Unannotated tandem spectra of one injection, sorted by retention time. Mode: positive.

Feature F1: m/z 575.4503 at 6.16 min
145.1009 | 0.069
155.0301 | 0.082
165.0883 | 0.059
187.0830 | 0.066
196.0546 | 0.072
243.0854 | 0.059
288.8994 | 0.063
291.2281 | 0.059
301.1336 | 0.079
301.2130 | 0.071
314.2034 | 0.071
333.1797 | 0.065
336.1544 | 0.069
337.2573 | 0.059
344.2008 | 0.069
351.8232 | 0.060
362.2349 | 0.065
381.1675 | 0.069
407.1564 | 0.066
408.1369 | 0.075
429.1152 | 0.060
448.2437 | 0.068
461.8379 | 0.060
461.9833 | 0.074
463.4603 | 0.069
491.2661 | 0.062
500.1908 | 0.072
511.2638 | 0.071
515.3221 | 0.079
532.1655 | 0.066
537.0157 | 0.065
558.9260 | 0.060
564.2037 | 0.068
573.2551 | 0.063
573.3948 | 1.000
573.8318 | 0.072

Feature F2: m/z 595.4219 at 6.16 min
104.1186 | 0.768
135.1113 | 0.928
155.0623 | 0.893
158.9653 | 0.822
167.0788 | 0.750
177.1037 | 0.714
179.0958 | 1.000
200.0941 | 0.750
215.0948 | 0.928
220.9398 | 0.678
232.1033 | 0.696
245.1066 | 0.910
270.8615 | 0.696
283.1804 | 0.678
283.7769 | 0.928
303.1471 | 0.768
309.1857 | 0.803
315.2874 | 0.803
329.1810 | 0.750
344.1786 | 0.875
358.3376 | 0.750
371.2274 | 0.857
372.1713 | 0.750
414.7294 | 0.732
447.3130 | 0.893
463.2204 | 0.750
469.2024 | 0.947
502.0977 | 0.785
509.2604 | 0.696
510.1619 | 0.732
514.8749 | 0.714
516.3211 | 0.875
535.2231 | 0.785
573.7699 | 0.982
592.2858 | 0.732
593.2792 | 0.785

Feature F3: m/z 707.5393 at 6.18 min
117.0950 | 0.034
121.0958 | 0.036
158.9627 | 0.036
164.1078 | 0.036
183.0272 | 0.050
211.1316 | 0.037
299.1990 | 0.039
333.2413 | 0.040
353.2169 | 0.035
362.8880 | 0.039
377.1717 | 0.040
396.2544 | 0.040
405.2348 | 0.035
412.2443 | 0.040
441.2342 | 0.046
463.0103 | 0.040
504.8440 | 0.036
513.7733 | 0.036
524.2701 | 0.038
546.7076 | 0.037
554.8583 | 0.040
569.1118 | 0.035
579.0881 | 0.045
582.4215 | 0.037
609.7924 | 0.038
615.3638 | 0.035
616.5196 | 0.050
620.2861 | 0.036
631.1642 | 0.036
637.2541 | 0.036
639.4054 | 0.036
667.4065 | 0.035
680.1100 | 0.037
703.4089 | 0.044
703.5250 | 0.052
705.4731 | 1.000

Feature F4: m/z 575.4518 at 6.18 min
127.1457 | 0.077
134.0883 | 0.083
219.7963 | 0.116
225.1457 | 0.073
226.9441 | 0.064
248.1979 | 0.072
263.1280 | 0.066
288.9128 | 0.075
291.1940 | 0.068
291.2279 | 0.073
307.0056 | 0.072
339.9563 | 0.079
346.2308 | 0.079
356.8960 | 0.077
360.9267 | 0.066
379.9366 | 0.075
392.1960 | 0.072
396.1712 | 0.072
397.9638 | 0.075
407.1924 | 0.073
413.3118 | 0.101
416.7095 | 0.079
420.0804 | 0.083
444.8747 | 0.083
477.0031 | 0.070
485.3505 | 0.075
496.0151 | 0.073
497.3547 | 0.081
503.7937 | 0.083
529.7850 | 0.079
543.5523 | 0.068
545.8842 | 0.084
553.2842 | 0.081
571.4122 | 0.070
573.3936 | 1.000
573.8459 | 0.086

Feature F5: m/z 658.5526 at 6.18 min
112.0421 | 0.910
115.0772 | 0.851
133.0857 | 0.612
147.0734 | 0.731
171.0979 | 0.612
177.1010 | 0.731
241.2081 | 0.642
273.2348 | 0.597
301.0782 | 0.582
309.1892 | 0.776
309.2870 | 0.716
323.2102 | 0.731
331.1555 | 0.582
363.1117 | 0.687
371.2732 | 0.776
389.1433 | 0.582
444.2368 | 0.701
459.2654 | 0.612
461.0207 | 0.910
469.7369 | 0.672
505.0184 | 0.597
529.8217 | 0.582
549.2980 | 0.627
551.8011 | 0.597
571.7786 | 0.567
576.9116 | 0.567
579.1263 | 0.582
598.2194 | 0.821
627.3100 | 0.687
639.4606 | 0.836
640.4686 | 1.000
641.4160 | 0.761
641.4846 | 0.701
642.3135 | 0.567
655.3751 | 0.821
656.4973 | 0.866

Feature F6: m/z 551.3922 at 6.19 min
97.0984 | 0.631
127.0367 | 0.831
133.0812 | 0.631
156.0726 | 0.631
165.1139 | 0.538
177.1010 | 0.707
186.0879 | 0.554
199.0983 | 0.754
211.1085 | 0.646
213.1115 | 0.738
236.2912 | 0.815
264.0877 | 0.616
272.1633 | 0.738
275.1595 | 0.692
360.0005 | 0.677
367.1659 | 0.538
367.6848 | 0.815
371.2272 | 0.600
371.2579 | 0.707
372.2211 | 0.538
373.2278 | 0.600
402.6667 | 0.738
411.9937 | 0.585
416.7258 | 0.585
417.1159 | 1.000
425.2195 | 0.600
439.1421 | 0.631
461.2690 | 0.569
483.7820 | 0.785
499.2518 | 0.554
499.4519 | 0.800
504.3388 | 0.616
511.2276 | 0.738

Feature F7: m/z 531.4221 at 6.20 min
127.1084 | 0.041
133.0837 | 0.044
166.0947 | 0.040
171.0691 | 0.056
192.1833 | 0.042
194.0877 | 0.042
194.1140 | 0.045
226.9525 | 0.040
241.1527 | 0.044
257.1794 | 0.049
284.8840 | 0.043
291.2361 | 0.057
301.7000 | 0.057
354.9807 | 0.050
391.8608 | 0.048
403.2200 | 0.045
415.2255 | 0.067
416.2259 | 0.063
417.6971 | 0.044
420.7085 | 0.044
429.2220 | 0.046
440.9538 | 0.046
480.5128 | 0.041
487.2506 | 0.056
497.3079 | 0.044
499.6073 | 0.047
503.1681 | 0.040
506.2981 | 0.051
506.7774 | 0.044
509.2447 | 0.044
518.9968 | 0.045
528.3142 | 0.069
529.2986 | 0.078
529.3675 | 1.000
529.4616 | 0.046
529.8304 | 0.052

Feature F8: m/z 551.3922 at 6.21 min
111.1107 | 0.495
127.1466 | 0.457
133.0818 | 0.352
154.0823 | 0.476
155.0770 | 0.524
165.1163 | 0.381
221.1349 | 0.343
224.0687 | 0.352
225.2232 | 0.371
239.1264 | 0.410
265.2208 | 0.410
271.2544 | 0.410
272.9452 | 0.543
302.8938 | 0.419
303.1502 | 0.381
316.2951 | 0.448
340.8741 | 0.381
342.8576 | 0.457
360.2160 | 0.505
371.2289 | 0.429
406.1927 | 0.343
414.8586 | 0.390
416.6971 | 0.410
417.2213 | 0.362
465.2612 | 0.362
466.2577 | 0.410
485.3020 | 0.381
487.2385 | 0.419
511.0068 | 0.429
519.8768 | 0.410
523.2267 | 1.000
530.3895 | 0.448
531.0864 | 0.352
544.4758 | 0.352
549.2837 | 0.590
549.3903 | 0.400

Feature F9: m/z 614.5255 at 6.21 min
90.0586 | 0.421
126.0559 | 0.463
133.0874 | 0.674
135.0071 | 0.537
177.1173 | 0.558
249.0451 | 0.442
265.1527 | 0.526
278.1552 | 0.568
314.2666 | 0.431
315.1775 | 0.495
319.0514 | 0.421
327.0248 | 0.505
333.1757 | 0.526
335.1211 | 0.421
335.2205 | 0.463
336.2562 | 0.431
337.1619 | 0.463
362.7172 | 0.505
365.1053 | 0.453
367.3297 | 0.410
431.3546 | 0.769
447.1526 | 0.453
448.2180 | 0.495
460.7729 | 0.410
465.3900 | 0.410
468.2798 | 0.421
476.7985 | 0.442
481.7177 | 0.505
487.2682 | 0.600
503.0833 | 0.516
538.2704 | 0.547
589.9576 | 0.558
597.4514 | 0.705
611.3578 | 1.000
612.4568 | 0.811
612.4968 | 0.705

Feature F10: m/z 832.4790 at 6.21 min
107.9654 | 0.655
209.1321 | 0.862
288.9201 | 0.759
294.1731 | 0.672
319.1794 | 0.603
322.9775 | 0.672
362.9181 | 0.655
374.2279 | 1.000
390.0584 | 0.759
403.2378 | 0.638
406.1686 | 0.793
407.0234 | 0.655
419.1750 | 0.603
440.1810 | 0.776
499.1047 | 0.655
523.0400 | 0.707
549.0925 | 0.655
596.3074 | 0.897
654.0078 | 0.690
657.3204 | 0.638
672.4338 | 0.672
693.9705 | 0.638
694.3157 | 0.517
698.0819 | 0.603
711.9167 | 0.983
767.5767 | 0.603
810.3621 | 0.655
814.5317 | 0.672
830.4816 | 0.690

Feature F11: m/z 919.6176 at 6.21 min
136.0614 | 0.455
194.1140 | 0.393
213.1157 | 1.000
219.1180 | 0.544
226.9499 | 0.402
245.1625 | 0.375
261.1364 | 0.384
278.1428 | 0.402
281.1741 | 0.393
282.2029 | 0.544
301.1194 | 0.375
309.1783 | 0.669
311.2185 | 0.438
313.8997 | 0.384
364.2122 | 0.428
390.2038 | 0.411
431.1746 | 0.393
432.1960 | 0.384
444.2659 | 0.393
481.4731 | 0.428
484.2722 | 0.455
509.2941 | 0.375
515.2673 | 0.455
539.2960 | 0.455
575.4391 | 0.375
582.3539 | 0.500
654.3997 | 0.375
676.0049 | 0.393
677.9779 | 0.562
766.1052 | 0.375
790.0154 | 0.447
816.4755 | 0.581
830.3019 | 0.393
892.4793 | 0.375
905.5663 | 0.428
917.4725 | 0.438

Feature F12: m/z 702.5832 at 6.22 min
101.0024 | 0.382
133.0830 | 0.382
134.0906 | 0.392
135.0996 | 0.412
175.0857 | 0.490
226.9561 | 0.402
234.1025 | 0.353
247.1829 | 0.451
253.1228 | 0.500
271.2085 | 0.431
283.0829 | 0.363
301.1644 | 0.372
355.1795 | 0.461
363.0774 | 0.421
363.2367 | 0.363
374.2318 | 0.392
377.1366 | 0.500
377.2216 | 0.471
390.2392 | 0.431
432.2166 | 0.451
560.1165 | 0.451
569.8381 | 0.529
572.2447 | 0.461
590.5089 | 0.412
592.0043 | 0.372
598.1606 | 0.392
604.8920 | 0.441
608.6622 | 0.382
633.1956 | 0.451
639.4059 | 0.764
656.3647 | 0.618
686.4775 | 0.392
686.5424 | 0.392
687.9070 | 0.441
699.4018 | 1.000
699.4163 | 0.363

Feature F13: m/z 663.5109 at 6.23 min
58.9214 | 0.041
121.0234 | 0.057
139.0703 | 0.052
183.0862 | 0.045
233.2262 | 0.048
246.9450 | 0.039
258.0706 | 0.041
291.2242 | 0.081
301.1361 | 0.048
309.1852 | 0.051
313.1631 | 0.043
366.1632 | 0.045
367.7798 | 0.042
374.2393 | 0.042
392.3253 | 0.055
408.8925 | 0.036
425.5023 | 0.043
440.9871 | 0.037
452.8902 | 0.043
463.9611 | 0.036
570.6268 | 0.041
586.7374 | 0.040
593.3801 | 0.037
625.3369 | 0.042
640.2363 | 0.043
643.3776 | 0.042
649.2825 | 0.037
655.2653 | 0.037
660.5161 | 0.044
660.7792 | 0.072
661.4472 | 1.000
661.5723 | 0.038

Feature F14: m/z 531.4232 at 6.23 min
121.0650 | 0.066
142.0197 | 0.055
145.0599 | 0.051
200.9587 | 0.069
218.0380 | 0.053
218.0733 | 0.065
223.1252 | 0.055
228.1207 | 0.059
257.1474 | 0.075
274.1334 | 0.068
276.1604 | 0.056
291.2276 | 0.090
301.1815 | 0.061
303.1362 | 0.082
311.0007 | 0.062
332.8596 | 0.059
334.1826 | 0.062
344.0674 | 0.056
350.6999 | 0.056
388.2757 | 0.058
403.2336 | 0.094
415.2112 | 0.121
417.1642 | 0.065
439.1583 | 0.061
453.1825 | 0.058
468.6586 | 0.063
479.3005 | 0.058
489.0357 | 0.058
490.2909 | 0.061
497.3053 | 0.068
500.1856 | 0.075
503.7886 | 0.056
510.2016 | 0.084
528.3500 | 0.065
529.2283 | 0.052
529.3702 | 1.000

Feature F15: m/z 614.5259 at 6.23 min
54.9245 | 0.180
133.0833 | 0.381
177.1106 | 0.180
207.1823 | 0.188
221.1359 | 0.243
227.2018 | 0.176
241.2175 | 0.243
243.1192 | 0.180
247.2047 | 0.197
265.1656 | 0.167
269.1017 | 0.205
275.2715 | 0.188
283.1264 | 0.276
305.9391 | 0.201
307.1448 | 0.180
309.1743 | 0.193
316.3020 | 0.172
337.8419 | 0.176
343.6503 | 0.172
357.1062 | 0.176
365.9614 | 0.172
371.1616 | 0.184
388.2012 | 0.230
415.2514 | 0.180
416.7172 | 0.247
431.3481 | 0.473
438.1662 | 0.188
563.4609 | 0.176
564.7750 | 0.184
596.4238 | 0.184
597.4468 | 1.000
610.8145 | 0.184
611.0801 | 0.172
611.3376 | 0.180
612.3575 | 0.243
612.4589 | 0.678

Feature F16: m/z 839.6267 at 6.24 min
133.0784 | 0.672
155.1042 | 0.567
158.9625 | 0.582
178.0875 | 0.701
179.1248 | 0.627
221.9435 | 0.582
223.1252 | 0.642
226.9458 | 0.552
243.1471 | 0.612
309.0417 | 0.836
322.6627 | 0.552
365.2041 | 0.716
377.2756 | 0.642
421.2351 | 0.896
455.0827 | 0.627
495.2038 | 0.687
495.7664 | 0.567
529.1204 | 0.552
541.3360 | 0.597
545.1816 | 0.597
585.3690 | 0.567
600.9431 | 0.731
608.9958 | 0.567
624.4860 | 0.672
660.3188 | 0.582
695.3918 | 0.776
704.0522 | 0.552
730.7265 | 0.567
732.4169 | 1.000
766.4794 | 0.567
771.4633 | 0.672
794.4799 | 0.552
796.0267 | 0.567
816.4581 | 0.597
823.3367 | 0.612
835.4197 | 0.731

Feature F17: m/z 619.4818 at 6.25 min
110.0664 | 0.036
135.0789 | 0.027
145.0673 | 0.038
165.0909 | 0.028
175.0990 | 0.030
177.1143 | 0.058
216.9992 | 0.028
241.1220 | 0.028
275.2024 | 0.025
287.1394 | 0.024
298.2393 | 0.027
301.1370 | 0.035
307.2010 | 0.025
309.1926 | 0.033
319.1583 | 0.031
338.2924 | 0.033
348.2744 | 0.027
351.1664 | 0.027
354.1939 | 0.024
361.1423 | 0.029
365.7029 | 0.027
371.2196 | 0.025
373.7125 | 0.031
388.2997 | 0.024
443.3438 | 0.026
450.1967 | 0.025
451.1643 | 0.026
465.1327 | 0.034
480.8404 | 0.025
513.9674 | 0.031
551.4366 | 0.025
554.5209 | 0.025
586.4199 | 0.033
604.9855 | 0.027
616.2726 | 0.026
617.4212 | 1.000

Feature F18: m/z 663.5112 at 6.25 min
265.1594 | 0.033
277.1705 | 0.038
301.1750 | 0.032
312.0338 | 0.033
338.8714 | 0.035
395.2250 | 0.038
416.7096 | 0.029
418.5073 | 0.028
424.9200 | 0.036
425.0965 | 0.029
430.2620 | 0.036
436.7722 | 0.036
456.7746 | 0.028
459.6504 | 0.035
463.2588 | 0.029
489.4061 | 0.030
495.2176 | 0.032
501.4066 | 0.036
512.0110 | 0.029
514.2701 | 0.032
520.9396 | 0.029
529.9179 | 0.031
541.3366 | 0.029
562.2338 | 0.029
587.9005 | 0.032
595.8317 | 0.034
597.4944 | 0.027
602.3986 | 0.029
642.3438 | 0.036
649.4252 | 0.028
659.5062 | 0.043
660.5247 | 0.036
661.4490 | 1.000
661.6866 | 0.028

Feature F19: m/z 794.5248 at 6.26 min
134.0953 | 1.000
135.0980 | 0.071
171.1204 | 0.047
180.1005 | 0.123
183.1479 | 0.048
193.1808 | 0.044
198.1099 | 0.139
199.1127 | 0.086
220.1688 | 0.236
238.1765 | 0.070
248.1632 | 0.054
262.1423 | 0.372
263.1484 | 0.115
264.1460 | 0.054
265.1876 | 0.049
280.1606 | 0.045
283.1992 | 0.056
287.1361 | 0.061
295.2018 | 0.089
311.1924 | 0.144
331.1997 | 0.432
332.2068 | 0.086
359.1927 | 0.257
360.1974 | 0.103
368.2169 | 0.076
410.2625 | 0.052
444.2861 | 0.086
472.2822 | 0.163
473.2798 | 0.054
474.2816 | 0.060
529.3004 | 0.078
547.3059 | 0.173
548.3096 | 0.051
587.3794 | 0.061
766.4778 | 0.090
790.5922 | 0.048

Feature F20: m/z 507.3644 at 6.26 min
112.0506 | 0.472
127.1085 | 0.304
133.0843 | 0.440
164.1082 | 0.640
177.0322 | 0.312
177.1037 | 0.312
193.1199 | 0.344
215.1151 | 0.352
232.1274 | 0.376
243.1164 | 0.392
253.1990 | 0.336
254.1342 | 0.408
255.0678 | 0.312
313.2691 | 0.384
326.1187 | 0.360
346.2365 | 0.368
358.8576 | 0.336
367.0210 | 0.328
371.1927 | 0.320
374.2317 | 0.416
376.2375 | 0.320
383.1672 | 0.320
392.1763 | 0.336
399.7884 | 0.352
406.0967 | 0.344
413.1945 | 0.336
420.9906 | 0.440
421.2198 | 0.336
421.2601 | 0.464
426.1723 | 0.336
438.8544 | 0.344
446.1938 | 0.336
446.3326 | 0.360
460.2480 | 0.504
475.3018 | 1.000
483.2657 | 0.416

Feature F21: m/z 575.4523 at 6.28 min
106.0691 | 0.031
134.0837 | 0.031
149.0788 | 0.031
159.1133 | 0.033
188.0670 | 0.036
231.1429 | 0.030
277.0876 | 0.033
291.2295 | 0.036
298.1430 | 0.033
307.8292 | 0.030
313.0683 | 0.036
324.8582 | 0.034
351.7708 | 0.029
358.0436 | 0.033
375.2491 | 0.032
383.2880 | 0.038
402.0998 | 0.030
403.2260 | 0.031
407.8111 | 0.038
408.2091 | 0.030
416.7135 | 0.044
423.8498 | 0.031
444.8117 | 0.036
447.2577 | 0.061
453.0898 | 0.033
461.8205 | 0.033
475.2832 | 0.031
494.3188 | 0.043
509.1012 | 0.032
511.1646 | 0.036
529.3583 | 0.031
531.9632 | 0.039
548.2396 | 0.039
554.4833 | 0.032
572.4623 | 0.037
573.3950 | 1.000

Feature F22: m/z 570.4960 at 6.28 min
111.1150 | 0.406
113.1276 | 0.344
133.0840 | 0.977
134.0952 | 0.399
164.1026 | 0.453
165.0868 | 0.383
177.1222 | 0.508
179.1170 | 0.375
205.1392 | 0.406
226.9500 | 0.328
241.2173 | 0.797
267.0912 | 0.313
291.2240 | 0.336
300.1327 | 0.336
305.2123 | 0.367
312.7796 | 0.383
315.1883 | 0.336
335.2562 | 0.445
371.1521 | 0.352
371.2243 | 0.336
392.4443 | 0.313
408.8165 | 0.422
429.2841 | 0.328
447.2509 | 0.313
467.2340 | 0.391
509.7436 | 0.344
519.0651 | 0.391
525.6882 | 0.477
544.0303 | 0.469
553.4280 | 1.000
554.4339 | 0.750
555.3600 | 0.320
557.9474 | 0.367
568.2501 | 0.328
568.3372 | 0.430
568.4423 | 0.734

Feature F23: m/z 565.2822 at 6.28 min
106.0281 | 0.240
143.1368 | 0.213
164.1001 | 0.229
177.1113 | 0.229
209.0977 | 0.323
226.9502 | 0.229
241.2150 | 0.302
265.1659 | 0.234
283.1133 | 0.208
339.1348 | 0.266
358.1942 | 0.255
365.4099 | 0.266
371.2277 | 0.245
402.3193 | 0.245
416.7216 | 0.219
430.9186 | 0.203
444.7991 | 0.224
464.2360 | 0.245
465.2185 | 0.229
492.2457 | 0.219
493.2204 | 0.333
493.2542 | 0.541
507.2057 | 0.213
518.6072 | 0.286
521.2227 | 0.625
522.2228 | 1.000
536.2213 | 0.219
537.2536 | 0.354
538.2675 | 0.250
549.2421 | 0.344
550.2178 | 0.885
551.2256 | 0.448
551.4412 | 0.240
552.4184 | 0.422
563.3339 | 0.229
563.3688 | 0.458

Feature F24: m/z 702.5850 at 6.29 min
89.0585 | 0.488
133.0808 | 0.583
156.9815 | 0.488
187.0312 | 0.476
201.1564 | 0.524
220.9368 | 0.512
221.1380 | 0.488
226.9493 | 0.369
231.0824 | 0.452
241.2116 | 0.476
259.0822 | 0.429
271.1562 | 0.476
285.1597 | 0.429
322.0162 | 0.429
355.1272 | 0.500
404.1177 | 0.441
410.8593 | 0.441
416.6973 | 0.524
427.2123 | 0.488
486.7853 | 0.500
506.7150 | 0.464
512.2947 | 0.476
537.2507 | 0.643
538.2615 | 0.488
575.8787 | 0.464
600.2656 | 0.500
614.7960 | 0.476
629.3904 | 0.476
644.5904 | 0.643
653.7537 | 0.429
677.2167 | 0.476
685.4918 | 0.488
685.5148 | 1.000
686.5073 | 0.429
699.1712 | 0.464
700.4980 | 0.619

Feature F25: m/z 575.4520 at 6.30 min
133.0836 | 0.037
177.1091 | 0.050
573.3032 | 0.031
573.3972 | 1.000

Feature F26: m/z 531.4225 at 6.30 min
127.0345 | 0.034
133.0854 | 0.040
135.0789 | 0.038
154.0553 | 0.041
163.1251 | 0.039
165.0909 | 0.039
171.1025 | 0.039
220.0709 | 0.036
237.0751 | 0.036
247.1956 | 0.037
253.1358 | 0.036
271.1629 | 0.042
283.2004 | 0.042
285.9095 | 0.049
291.2285 | 0.035
294.7062 | 0.035
317.2463 | 0.044
322.1985 | 0.034
323.1066 | 0.044
324.8871 | 0.042
333.1687 | 0.037
356.9863 | 0.038
403.2279 | 0.052
404.0139 | 0.038
404.2459 | 0.041
410.1820 | 0.035
415.2280 | 0.057
416.7056 | 0.043
421.7056 | 0.050
431.2907 | 0.046
434.5166 | 0.045
463.3103 | 0.037
466.8170 | 0.036
502.4144 | 0.038
529.3677 | 1.000
529.8179 | 0.087

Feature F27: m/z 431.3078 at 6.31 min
102.0634 | 0.188
139.0752 | 0.206
155.1069 | 0.206
166.0897 | 0.234
176.0722 | 0.243
177.1125 | 0.280
189.1029 | 0.220
199.0646 | 0.206
201.1339 | 0.188
251.0826 | 0.179
253.1104 | 0.257
254.1342 | 0.184
275.2784 | 0.179
320.2544 | 0.257
320.9244 | 0.307
328.8813 | 0.220
329.1846 | 0.243
329.6831 | 0.284
340.2207 | 0.266
354.3663 | 0.193
384.2434 | 0.252
405.1428 | 0.184
410.2165 | 0.206
410.3150 | 0.179
411.3114 | 0.206
420.2804 | 0.243
420.5049 | 0.262
422.7284 | 0.234
428.2715 | 0.206
428.7626 | 0.307
429.2434 | 0.330
429.3185 | 1.000

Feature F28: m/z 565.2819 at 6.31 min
134.0239 | 0.188
227.2291 | 0.180
241.2138 | 0.165
254.1342 | 0.169
254.2040 | 0.173
288.9230 | 0.199
325.1275 | 0.154
404.2499 | 0.165
416.7082 | 0.279
418.7069 | 0.301
427.2037 | 0.199
451.2077 | 0.173
463.2057 | 0.305
479.2445 | 0.162
480.2384 | 0.154
480.7881 | 0.199
485.3156 | 0.188
493.2169 | 0.250
493.2407 | 0.165
494.2285 | 0.180
521.2123 | 0.496
522.2184 | 0.342
523.2226 | 0.254
530.2159 | 0.228
536.2427 | 0.250
537.2263 | 0.188
538.2894 | 0.162
542.3050 | 0.173
547.2314 | 0.364
548.2349 | 0.180
550.2196 | 1.000
551.2154 | 0.268
557.7408 | 0.206
561.3837 | 0.154
563.3052 | 0.191
563.4011 | 0.184

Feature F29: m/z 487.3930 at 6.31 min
133.0831 | 0.167
177.1116 | 0.185
199.1517 | 0.142
215.0772 | 0.128
229.9282 | 0.163
245.0879 | 0.167
249.2024 | 0.145
271.1432 | 0.131
300.1949 | 0.181
307.1906 | 0.192
308.8778 | 0.135
316.1503 | 0.177
322.1771 | 0.177
330.9057 | 0.145
339.2596 | 0.138
351.1851 | 0.156
359.2138 | 0.234
360.2088 | 0.145
368.1616 | 0.160
373.2471 | 0.149
383.1600 | 0.128
395.0866 | 0.206
401.2463 | 0.167
405.2029 | 0.163
428.2004 | 0.153
439.2090 | 0.153
440.2691 | 0.170
447.1825 | 0.177
453.2924 | 0.188
455.2956 | 0.128
465.1972 | 0.128
470.2592 | 0.128
484.2157 | 0.138
485.2825 | 0.153
485.3436 | 1.000
485.7877 | 0.280

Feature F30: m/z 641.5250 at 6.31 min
97.1004 | 0.088
119.0501 | 0.106
119.0697 | 0.088
133.0844 | 0.232
134.0884 | 0.086
137.1432 | 0.118
161.1004 | 0.106
164.1308 | 0.086
175.0990 | 0.086
177.1106 | 0.147
221.1395 | 0.096
248.0945 | 0.092
263.1184 | 0.086
265.1819 | 0.088
266.1684 | 0.088
275.1860 | 0.088
301.1750 | 0.130
315.2916 | 0.100
353.2245 | 0.088
354.2090 | 0.090
388.1703 | 0.086
391.1877 | 0.090
396.9442 | 0.104
403.3301 | 0.100
419.2161 | 0.098
423.6615 | 0.098
425.3633 | 0.086
459.2785 | 0.163
461.2734 | 0.086
480.3693 | 0.088
509.3979 | 0.088
573.3885 | 0.094
575.4082 | 0.112
621.3376 | 0.106
638.4054 | 0.108
639.4055 | 1.000

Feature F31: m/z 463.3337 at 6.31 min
121.0630 | 0.453
127.1467 | 0.281
133.0826 | 0.352
156.0801 | 0.281
171.0693 | 0.430
188.9223 | 0.328
199.0962 | 0.476
201.0634 | 0.430
210.1092 | 0.367
215.9362 | 0.367
218.0765 | 0.312
235.0629 | 0.320
237.1517 | 0.461
243.1165 | 0.281
276.8558 | 0.312
299.1440 | 0.312
304.1389 | 0.312
341.2090 | 0.289
366.9258 | 0.289
373.1895 | 0.336
377.2530 | 0.305
397.3448 | 0.398
399.1878 | 0.305
405.2229 | 0.336
409.7065 | 0.328
411.7435 | 0.352
416.7068 | 0.312
424.6886 | 0.484
426.2094 | 0.328
431.2711 | 0.312
431.7690 | 0.414
432.2845 | 0.336
434.2469 | 0.305
439.2618 | 1.000
461.2768 | 0.305
461.7728 | 0.406

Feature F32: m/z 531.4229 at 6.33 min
149.0934 | 0.026
165.0885 | 0.028
177.1051 | 0.024
209.1147 | 0.030
291.2255 | 0.023
335.2590 | 0.026
404.2325 | 0.021
417.2602 | 0.021
528.3126 | 0.028
529.3704 | 1.000

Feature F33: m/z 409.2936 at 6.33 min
133.0866 | 0.427
134.0930 | 0.408
134.8893 | 0.379
155.0945 | 0.408
158.9602 | 0.583
169.1975 | 0.388
175.0885 | 0.418
199.1208 | 0.563
220.1654 | 0.408
221.1305 | 0.534
232.1335 | 0.777
241.2116 | 0.466
269.8894 | 0.486
278.8995 | 0.437
292.8981 | 0.495
296.0128 | 0.437
309.1891 | 0.457
318.1848 | 0.690
341.1574 | 0.418
343.1307 | 0.408
348.1779 | 0.398
349.1925 | 0.437
351.8904 | 0.437
357.7086 | 0.408
371.1631 | 0.388
376.7312 | 0.388
383.6505 | 0.427
384.7350 | 0.505
394.7296 | 0.933
395.2390 | 0.398
398.2721 | 0.534
399.2951 | 0.524
403.9778 | 0.515
406.2589 | 1.000
406.7492 | 0.787
407.2708 | 0.457

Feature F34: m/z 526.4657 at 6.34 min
133.0829 | 0.208
158.9627 | 0.233
164.1195 | 0.248
177.1148 | 0.599
195.0970 | 0.238
223.1285 | 0.243
239.1481 | 0.257
247.2054 | 0.248
269.2490 | 0.198
271.2592 | 0.218
285.2506 | 0.223
291.2309 | 0.262
295.1471 | 0.257
303.2267 | 0.248
327.1977 | 0.525
333.2959 | 0.257
368.0284 | 0.198
388.2683 | 0.208
403.2166 | 0.238
411.7555 | 0.292
416.7096 | 0.248
424.6986 | 0.208
426.1600 | 0.233
437.1009 | 0.238
451.1052 | 0.223
452.7807 | 0.253
493.1780 | 0.218
507.3931 | 0.549
509.4002 | 1.000
510.2966 | 0.208
510.4106 | 0.540
523.1998 | 0.203
523.2408 | 0.228
523.3318 | 0.198
524.3112 | 0.233
524.4131 | 0.312

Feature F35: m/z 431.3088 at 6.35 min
133.0831 | 0.500
134.0906 | 0.510
135.0141 | 0.459
165.0934 | 0.459
188.0478 | 0.449
210.1177 | 0.540
219.1152 | 0.439
226.9494 | 0.949
261.1269 | 0.408
267.1302 | 0.418
267.9539 | 0.561
289.8573 | 0.469
294.9316 | 0.439
302.1151 | 0.765
311.3170 | 0.429
320.9064 | 0.418
329.1805 | 0.898
331.1699 | 0.469
333.1395 | 0.510
333.1831 | 0.439
340.2022 | 0.663
340.2279 | 0.408
354.2275 | 0.429
363.1610 | 0.449
363.3127 | 0.500
373.1816 | 0.510
385.2426 | 0.581
410.2544 | 0.540
420.2835 | 0.959
420.7822 | 0.449
421.2968 | 0.459
428.2694 | 1.000
428.7601 | 0.429
428.7936 | 0.898
429.2437 | 0.510
429.3058 | 0.653

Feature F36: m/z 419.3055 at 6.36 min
144.0765 | 0.180
147.0686 | 0.184
156.8668 | 0.221
157.0413 | 0.202
171.0614 | 0.273
177.0904 | 0.202
188.1008 | 0.199
194.0836 | 0.165
194.8830 | 0.180
202.0551 | 0.161
210.1120 | 0.195
224.1046 | 0.206
232.1547 | 0.191
237.0719 | 0.176
239.1403 | 0.199
247.1204 | 0.169
257.1827 | 0.412
308.8916 | 0.187
318.6961 | 0.229
322.1269 | 0.165
322.6582 | 0.206
333.1890 | 0.311
341.2860 | 0.172
347.7063 | 0.176
348.1666 | 0.172
349.1477 | 0.176
353.2094 | 0.202
379.1416 | 0.165
388.2688 | 0.232
389.2021 | 0.214
395.2318 | 0.330
395.7332 | 0.180
396.7180 | 0.202
416.7086 | 1.000
417.2136 | 0.806
417.7174 | 0.375

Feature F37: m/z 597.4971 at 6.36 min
117.0843 | 0.055
133.0864 | 0.054
155.0821 | 0.054
161.1205 | 0.054
162.0845 | 0.051
175.0945 | 0.055
177.1147 | 0.138
179.1303 | 0.050
190.8943 | 0.059
221.1385 | 0.051
239.1634 | 0.064
265.1529 | 0.077
265.1788 | 0.059
267.1758 | 0.098
309.1820 | 0.086
310.1872 | 0.049
315.2844 | 0.060
331.1445 | 0.053
369.3429 | 0.064
415.2485 | 0.093
415.3657 | 0.051
427.2699 | 0.054
437.1881 | 0.050
442.9121 | 0.051
446.9718 | 0.070
483.3462 | 0.055
497.3147 | 0.066
520.7623 | 0.059
531.3928 | 0.092
548.2629 | 0.053
553.2607 | 0.056
553.4304 | 0.055
592.4163 | 0.053
594.9477 | 0.056
595.2461 | 0.083
595.3817 | 1.000

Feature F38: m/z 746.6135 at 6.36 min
89.0585 | 0.318
125.1303 | 0.405
133.0827 | 0.286
164.1052 | 0.286
177.1063 | 1.000
177.1248 | 0.333
178.1115 | 0.444
187.0638 | 0.357
264.2656 | 0.278
266.1812 | 0.357
276.1938 | 0.508
293.1668 | 0.413
308.8566 | 0.357
353.2169 | 0.333
359.3139 | 0.349
452.2809 | 0.278
467.2211 | 0.325
490.1724 | 0.405
520.8577 | 0.341
530.0414 | 0.381
533.2952 | 0.294
545.8376 | 0.294
563.1732 | 0.286
587.2683 | 0.349
624.8398 | 0.325
648.1577 | 0.294
656.2750 | 0.309
663.4736 | 0.294
664.4942 | 0.318
729.5469 | 0.532
730.5278 | 0.278
743.7997 | 0.397
744.1810 | 0.262
744.4492 | 0.254

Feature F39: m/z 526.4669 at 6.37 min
133.0876 | 0.328
144.0765 | 0.221
164.1052 | 0.176
177.1089 | 0.188
193.1143 | 0.168
209.1495 | 0.201
241.2177 | 0.172
247.2018 | 0.168
271.9466 | 0.168
291.1294 | 0.164
296.8351 | 0.197
317.2516 | 0.168
322.8560 | 0.160
327.1977 | 0.492
328.2029 | 0.336
367.8908 | 0.164
387.2492 | 0.176
414.2064 | 0.172
414.2874 | 0.164
428.1137 | 0.271
442.7111 | 0.234
445.3995 | 0.160
480.2905 | 0.168
484.8375 | 0.213
490.2826 | 0.225
505.0362 | 0.180
506.2446 | 0.172
507.4033 | 0.168
507.6741 | 0.164
508.3762 | 0.164
509.4022 | 1.000
510.4164 | 0.275
511.4128 | 0.205
512.4194 | 0.328
524.4160 | 0.348
524.5161 | 0.201

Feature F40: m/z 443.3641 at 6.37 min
103.0571 | 0.278
121.0631 | 0.289
133.0841 | 0.250
140.9167 | 0.272
161.0851 | 0.278
164.1001 | 0.256
170.9313 | 0.233
199.1207 | 0.289
217.0900 | 0.222
225.0769 | 0.245
228.0608 | 0.217
232.1365 | 0.239
247.8750 | 0.217
288.9127 | 0.317
311.1484 | 0.228
314.1221 | 0.228
316.1784 | 0.233
320.1830 | 0.272
336.3257 | 0.217
351.7260 | 0.289
352.2002 | 0.267
352.2637 | 0.278
358.1528 | 0.211
362.8614 | 0.267
365.1384 | 0.300
374.2320 | 0.278
405.2027 | 0.217
409.2620 | 1.000
409.3116 | 0.233
409.7725 | 0.378
410.3229 | 0.239
417.2500 | 0.233
417.7481 | 0.561
418.1815 | 0.289
441.2550 | 0.367
441.3138 | 0.756

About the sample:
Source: Cyanobacteria
Mass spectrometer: maXis
Preparation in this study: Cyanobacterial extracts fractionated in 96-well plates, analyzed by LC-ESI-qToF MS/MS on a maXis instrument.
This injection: method: LC-ESI-qToF MS/MS, maXis
Dataset: Cyanobacteria
